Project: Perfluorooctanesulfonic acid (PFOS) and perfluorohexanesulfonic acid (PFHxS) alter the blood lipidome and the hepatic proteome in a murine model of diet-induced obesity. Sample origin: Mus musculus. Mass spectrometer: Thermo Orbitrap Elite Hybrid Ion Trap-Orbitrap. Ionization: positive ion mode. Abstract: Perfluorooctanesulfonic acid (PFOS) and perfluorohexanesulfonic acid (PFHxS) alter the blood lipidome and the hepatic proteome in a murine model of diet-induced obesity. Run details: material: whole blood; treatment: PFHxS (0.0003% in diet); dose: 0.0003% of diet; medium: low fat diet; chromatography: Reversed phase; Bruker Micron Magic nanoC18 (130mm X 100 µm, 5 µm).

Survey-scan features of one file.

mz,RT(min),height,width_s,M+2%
352.340,43.37,4.0e5,46,1
760.584,43.37,1.8e5,29,9
815.213,43.37,9.4e4,60,51
786.599,43.37,3.7e4,49,-
855.204,43.37,3.3e4,36,50
369.122,43.37,3.0e4,15,-
639.627,43.37,2.7e4,49,9
409.115,43.37,1.9e4,27,-
1077.261,43.37,1.9e4,50,92
635.147,43.55,2.0e5,76,-
637.145,43.55,2.0e4,76,-
543.099,43.89,5.8e4,52,-
417.040,43.89,1.7e4,55,-
633.150,44.12,7.7e5,81,-
521.117,44.12,6.2e4,20,18
373.103,44.12,3.0e4,70,-
636.147,44.19,6.5e4,81,-
445.120,44.43,1.5e6,17,20
373.098,44.43,6.5e5,13,-
577.125,44.43,1.3e5,13,26
593.156,44.43,1.1e5,13,27
374.097,44.43,7.8e4,13,-
628.193,44.43,4.6e4,15,-
375.095,44.43,2.5e4,15,-
639.627,44.65,1.6e4,42,-
369.352,44.65,1.6e4,44,-
544.099,44.72,3.0e4,37,-
537.534,44.97,1.0e5,40,-
543.099,44.97,9.7e4,35,-
545.096,44.97,1.9e4,40,-
783.165,45.18,4.1e4,42,50
707.168,45.50,7.2e5,43,34
667.175,45.50,4.5e5,43,30
702.212,45.50,9.8e4,43,34
402.982,45.50,5.8e4,207,-
352.340,45.56,3.4e5,41,-
543.099,45.56,1.3e5,20,21
521.117,45.56,9.3e4,29,21
483.133,45.56,2.6e4,40,-
684.202,46.03,7.0e5,24,33
689.156,46.03,1.3e5,24,32
855.204,46.03,5.1e4,29,56
851.249,46.03,2.4e4,24,40
889.231,46.17,1.6e6,29,75
963.250,46.17,1.4e6,29,85
505.105,46.17,1.1e6,29,5
929.223,46.17,6.3e5,29,68
924.268,46.17,3.2e5,29,67
1038.268,46.17,2.9e5,29,-
998.286,46.17,2.3e5,29,75
725.161,46.17,4.6e4,29,43
1077.259,46.17,3.9e4,29,85
593.155,46.17,3.7e4,29,38
527.158,46.17,3.2e4,25,22
1072.304,46.17,2.9e4,29,70
850.249,46.17,2.6e4,24,-
818.210,46.17,2.3e4,33,-
1054.293,46.17,2.2e4,25,-
908.236,46.17,2.1e4,29,-
913.191,46.17,2.1e4,29,55
909.236,46.17,2.0e4,29,36
633.149,46.17,1.8e4,24,-
580.122,46.17,1.8e4,24,-
1022.236,46.17,1.7e4,24,-
707.167,46.24,2.1e6,29,46
702.212,46.24,7.2e5,21,31
667.175,46.24,7.1e5,29,32
1003.241,46.24,4.1e5,29,73
519.138,46.24,3.1e5,25,-
764.572,46.24,1.1e5,21,14
781.185,46.24,5.7e4,29,42
742.193,46.24,5.4e4,29,-
463.130,46.24,3.4e4,21,18
857.183,46.24,3.2e4,21,52
685.186,46.24,3.0e4,21,-
723.140,46.24,2.8e4,17,28
876.197,46.24,2.7e4,29,-
776.229,46.24,2.4e4,25,49
1055.294,46.24,2.4e4,29,50
595.135,46.24,1.8e4,25,36
543.134,46.24,1.7e4,21,27
1151.278,46.24,1.6e4,25,82
495.265,46.65,7.1e4,28,-
381.298,46.70,2.2e4,20,-
965.249,46.84,9.8e5,25,-
968.245,46.84,1.0e5,54,-
948.219,46.84,6.9e4,21,43
947.218,46.84,6.8e4,21,-
727.161,46.84,1.9e4,54,-
689.157,46.84,1.6e4,24,-
929.224,46.91,4.2e5,21,-
1003.242,46.91,3.3e5,21,73
998.286,46.91,1.8e5,21,70
932.221,46.91,1.3e5,21,16
1078.261,46.91,4.5e4,21,-
723.141,46.91,3.0e4,42,44
857.204,46.91,1.6e4,21,-
359.028,47.19,1.2e6,42,14
702.213,47.19,7.5e5,42,33
463.130,47.19,7.4e4,25,29
